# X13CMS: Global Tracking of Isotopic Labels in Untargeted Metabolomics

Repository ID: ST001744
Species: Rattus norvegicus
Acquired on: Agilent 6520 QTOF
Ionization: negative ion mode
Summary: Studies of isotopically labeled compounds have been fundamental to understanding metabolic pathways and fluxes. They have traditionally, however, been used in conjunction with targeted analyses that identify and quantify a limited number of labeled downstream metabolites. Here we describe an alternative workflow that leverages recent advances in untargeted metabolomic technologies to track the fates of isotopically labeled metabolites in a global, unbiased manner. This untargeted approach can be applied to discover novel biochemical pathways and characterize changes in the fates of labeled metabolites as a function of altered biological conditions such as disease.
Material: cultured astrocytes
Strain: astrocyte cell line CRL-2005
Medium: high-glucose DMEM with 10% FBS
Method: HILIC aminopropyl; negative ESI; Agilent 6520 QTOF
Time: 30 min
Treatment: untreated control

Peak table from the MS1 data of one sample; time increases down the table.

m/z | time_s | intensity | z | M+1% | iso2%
538.852 | 1136 | 3.6e3 | - | - | -
646.922 | 1136 | 3.1e3 | - | - | -
682.023 | 1136 | 2.6e3 | - | - | -
703.901 | 1136 | 2.4e3 | - | - | -
648.933 | 1136 | 2.3e3 | - | - | -
334.047 | 1136 | 2.2e3 | - | - | -
874.880 | 1136 | 2.2e3 | - | - | -
927.902 | 1136 | 2.1e3 | - | - | -
821.900 | 1137 | 2.7e3 | - | - | -
936.937 | 1137 | 2.4e3 | - | - | -
649.030 | 1137 | 2.3e3 | - | - | -
864.856 | 1137 | 2.3e3 | - | - | -
669.092 | 1137 | 2.1e3 | - | - | -
858.960 | 1137 | 2.1e3 | - | - | -
272.016 | 1138 | 4.6e3 | - | - | -
543.043 | 1138 | 3.1e3 | - | - | -
645.956 | 1138 | 2.7e3 | - | - | -
659.907 | 1138 | 2.5e3 | - | - | -
717.883 | 1138 | 2.3e3 | - | - | -
836.937 | 1138 | 2.3e3 | - | - | -
622.869 | 1138 | 2.3e3 | - | - | -
417.041 | 1138 | 2.2e3 | - | - | -
340.013 | 1139 | 9.5e3 | - | - | -
637.073 | 1139 | 6.4e3 | - | - | -
354.018 | 1139 | 6.3e3 | - | - | -
719.068 | 1139 | 4.8e3 | - | - | -
342.010 | 1139 | 3.6e3 | - | - | -
416.047 | 1139 | 2.9e3 | - | - | -
474.070 | 1139 | 2.6e3 | - | - | -
701.910 | 1139 | 2.6e3 | - | - | -
355.944 | 1139 | 2.5e3 | - | - | -
575.904 | 1139 | 2.4e3 | - | - | -
437.946 | 1139 | 2.4e3 | - | - | -
156.964 | 1139 | 2.3e3 | - | - | -
555.072 | 1140 | 9.8e3 | - | - | -
341.091 | 1140 | 4.2e3 | - | - | -
423.091 | 1140 | 3.8e3 | - | - | -
461.069 | 1140 | 3.7e3 | - | - | -
587.092 | 1140 | 3.2e3 | - | - | -
229.074 | 1140 | 3.1e3 | - | - | -
704.870 | 1140 | 3.1e3 | - | - | -
683.937 | 1140 | 2.6e3 | - | - | -
615.018 | 1140 | 2.5e3 | - | - | -
812.930 | 1140 | 2.5e3 | - | - | -
170.042 | 1141 | 5.0e3 | - | - | -
413.050 | 1141 | 4.2e3 | - | - | -
505.094 | 1141 | 3.8e3 | - | - | -
599.952 | 1141 | 3.8e3 | - | - | -
681.948 | 1141 | 3.5e3 | - | - | -
379.068 | 1141 | 3.3e3 | - | - | -
495.050 | 1141 | 3.3e3 | - | - | -
519.027 | 1141 | 2.4e3 | - | - | -
540.869 | 1141 | 2.3e3 | - | - | -
621.920 | 1141 | 2.2e3 | - | - | -
508.998 | 1142 | 4.2e3 | - | - | -
399.969 | 1142 | 3.1e3 | - | - | -
774.956 | 1142 | 2.8e3 | - | - | -
202.056 | 1142 | 2.8e3 | - | - | -
870.890 | 1142 | 2.4e3 | - | - | -
482.920 | 1142 | 2.4e3 | - | - | -
260.009 | 1142 | 2.4e3 | - | - | -
823.889 | 1142 | 2.3e3 | - | - | -
318.929 | 1142 | 2.2e3 | - | - | -
777.017 | 1143 | 3.3e3 | - | - | -
211.063 | 1144 | 3.2e3 | - | - | -
730.926 | 1144 | 2.8e3 | - | - | -
844.847 | 1144 | 2.2e3 | - | - | -
556.069 | 1144 | 2.2e3 | - | - | -
368.103 | 1145 | 4.6e3 | - | - | -
479.973 | 1145 | 4.0e3 | - | - | -
331.050 | 1145 | 3.5e3 | - | - | -
703.913 | 1145 | 2.3e3 | - | - | -
797.859 | 1145 | 2.2e3 | - | - | -
263.005 | 1146 | 5.1e3 | - | - | -
397.971 | 1146 | 4.5e3 | - | - | -
353.946 | 1146 | 3.7e3 | - | - | -
435.948 | 1146 | 3.4e3 | - | - | -
728.928 | 1146 | 3.1e3 | - | - | -
697.012 | 1146 | 2.6e3 | - | - | -
788.883 | 1146 | 2.5e3 | - | - | -
297.986 | 1146 | 2.3e3 | - | - | -
273.050 | 1146 | 2.2e3 | - | - | -
329.974 | 1146 | 2.1e3 | - | - | -
846.870 | 1146 | 2.1e3 | - | - | -
165.970 | 1146 | 6.4e3 | - | - | -
171.029 | 1146 | 5.8e3 | - | - | -
695.024 | 1146 | 4.5e3 | - | - | -
315.969 | 1146 | 3.7e3 | - | - | -
450.103 | 1146 | 3.6e3 | - | - | -
424.009 | 1146 | 3.5e3 | - | - | -
481.969 | 1146 | 2.9e3 | - | - | -
614.101 | 1146 | 2.8e3 | - | - | -
601.945 | 1146 | 2.7e3 | - | - | -
317.966 | 1146 | 2.7e3 | - | - | -
739.900 | 1146 | 2.4e3 | - | - | -
297.065 | 1146 | 2.4e3 | - | - | -
741.898 | 1146 | 2.3e3 | - | - | -
181.014 | 1147 | 7.9e3 | - | - | -
185.074 | 1147 | 3.4e3 | - | - | -
517.948 | 1147 | 3.4e3 | - | - | -
